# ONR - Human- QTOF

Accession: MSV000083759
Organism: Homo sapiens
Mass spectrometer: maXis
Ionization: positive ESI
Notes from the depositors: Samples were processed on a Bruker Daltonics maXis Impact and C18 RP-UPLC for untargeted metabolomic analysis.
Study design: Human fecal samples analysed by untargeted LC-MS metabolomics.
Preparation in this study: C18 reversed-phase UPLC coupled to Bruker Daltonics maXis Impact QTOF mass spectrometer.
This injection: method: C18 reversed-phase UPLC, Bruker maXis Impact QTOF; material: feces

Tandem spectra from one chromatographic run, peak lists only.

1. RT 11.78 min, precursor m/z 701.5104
Very strong: 701.5076
Medium: 419.2545
Weak: 123.0407,179.0688,197.0794,211.0943,237.1066,267.1186,311.1498,329.1557,397.1901,420.2538,541.1050,699.6273,699.7241

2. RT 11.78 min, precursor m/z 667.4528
Very strong: 667.4538
Medium: 665.5726
Weak: 123.0407,165.0597,179.0692,279.1222,283.2636,295.1206,311.1491,311.3011,329.1551,665.3424,665.4126,665.5301

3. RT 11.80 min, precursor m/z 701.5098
Very strong: 701.5098
Strong: 419.2535
Weak: 179.0716,193.0797,197.0767,216.9254,237.1063,251.1223,267.1200,327.2261,385.1799,401.2505,420.2601,421.2684,682.6909,699.3549,699.4742,699.5823

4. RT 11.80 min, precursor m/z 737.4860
Very strong: 701.5077
Strong: 702.5120
Medium: 80.9484,419.2548,653.5126,675.4966,676.4931,679.5287,680.5320
Weak: 82.9450,137.0579,197.0831,209.0807,295.1536,405.1924,420.2618,654.5162,703.5107,704.5188,734.4579,735.4530

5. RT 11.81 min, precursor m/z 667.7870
Very strong: 667.7871
Weak: 123.0419,193.0855,209.0782,223.0942,283.2632,295.1553,307.1540,311.2975,323.1487,665.4052,665.4655

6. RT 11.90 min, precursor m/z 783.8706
Very strong: 783.8732
Medium: 124.0880
Weak: 186.1217,191.0307,197.0771,237.1103,438.2943,701.5056,780.8536,781.5686

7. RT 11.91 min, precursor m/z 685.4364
Very strong: 685.4367
Weak: 682.4565

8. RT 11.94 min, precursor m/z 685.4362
Very strong: 685.4361

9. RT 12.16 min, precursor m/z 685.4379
Very strong: 685.4383
Weak: 123.0434,181.0837,195.0991,237.1080,263.1260,295.1556,329.1522,683.3559,683.4371,683.6257

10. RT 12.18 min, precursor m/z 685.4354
Very strong: 685.4365
Weak: 80.9479,123.0422,132.9894,175.0321,197.0781,209.0764,211.0909,226.9511,251.1292,253.1069,295.1541,347.2233,367.1662,505.3372,683.4376

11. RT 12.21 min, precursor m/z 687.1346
Very strong: 687.1347
Strong: 685.4352
Weak: 123.0428,158.9665,209.0791,216.9235,321.2395,325.1726,683.6121,684.4418,684.5408

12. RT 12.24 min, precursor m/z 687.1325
Very strong: 687.1351
Strong: 685.4364
Weak: 123.0435,177.0880,179.0669,181.0853,195.0995,209.1188,226.9487,311.1426,321.2385,467.3124,629.5381,685.3571

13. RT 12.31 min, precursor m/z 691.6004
Very strong: 691.5999
Strong: 321.2408
Medium: 226.9510,322.2465,687.8030,688.1356,688.4673
Weak: 123.0427,137.0561,216.9203,237.1123,311.1438,687.4733,688.4288,689.4204,689.5457

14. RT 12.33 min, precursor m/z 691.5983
Very strong: 691.5980
Strong: 321.2397
Medium: 688.1457,688.4685
Weak: 163.0757,195.1023,197.0757,237.1113,271.1136,311.1497,322.2561,329.1644,465.2352,687.8040,689.3704,689.5366

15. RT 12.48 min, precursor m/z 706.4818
Very strong: 706.4819
Weak: 123.0396,137.0578,159.0401,175.0370,179.0694,224.0938,226.9495,433.2885,703.4765

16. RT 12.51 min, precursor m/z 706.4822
Very strong: 706.4832
Weak: 123.0420,137.0575,237.1133,265.0657,293.1751,295.1502,380.2455,703.5702,704.4717

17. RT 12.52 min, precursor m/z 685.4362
Very strong: 685.4378
Medium: 226.9525,683.4326
Weak: 137.0546,193.0826,197.0791,216.9205,223.0959,255.1228,267.1163,309.1678,311.1550

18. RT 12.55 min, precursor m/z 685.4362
Very strong: 685.4376
Medium: 683.4331
Weak: 123.0403,175.0352,216.9203,226.9508,295.1529,329.1585,341.1491,397.1839,683.6314

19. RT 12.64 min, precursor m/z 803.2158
Very strong: 803.2150
Medium: 226.9532
Weak: 158.9653,184.8902,237.1124,295.1494,758.9924,801.5705

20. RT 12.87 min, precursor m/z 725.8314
Very strong: 725.8293
Strong: 685.4365
Medium: 686.4379
Weak: 158.9653,195.0981,223.0970,226.9559,237.1065,255.1266,325.1596,329.1579,419.1959,706.4696,723.3707

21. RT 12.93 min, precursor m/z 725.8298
Very strong: 725.8282
Medium: 685.4348,686.4399
Weak: 158.9658,181.0885,209.0786,216.9232,226.9496,237.1140,297.1327,353.1961,687.4355

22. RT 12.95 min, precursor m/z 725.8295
Very strong: 725.8297
Medium: 685.4326,686.4496
Weak: 123.0419,158.9632,193.0822,197.0783,237.1135,311.1422,329.1518,357.1527,687.4539,723.5153

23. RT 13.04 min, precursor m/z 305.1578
Very strong: 305.1573
Medium: 303.1447
Weak: 167.9917,212.2412

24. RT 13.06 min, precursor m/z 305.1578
Very strong: 305.1581
Medium: 303.1417
Weak: 132.9868,167.9956,249.1075

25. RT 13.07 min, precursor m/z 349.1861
Very strong: 349.1857
Medium: 347.1700
Weak: 293.1480

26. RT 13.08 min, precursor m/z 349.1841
Very strong: 349.1841
Medium: 347.1736
Weak: 123.0800,277.1415
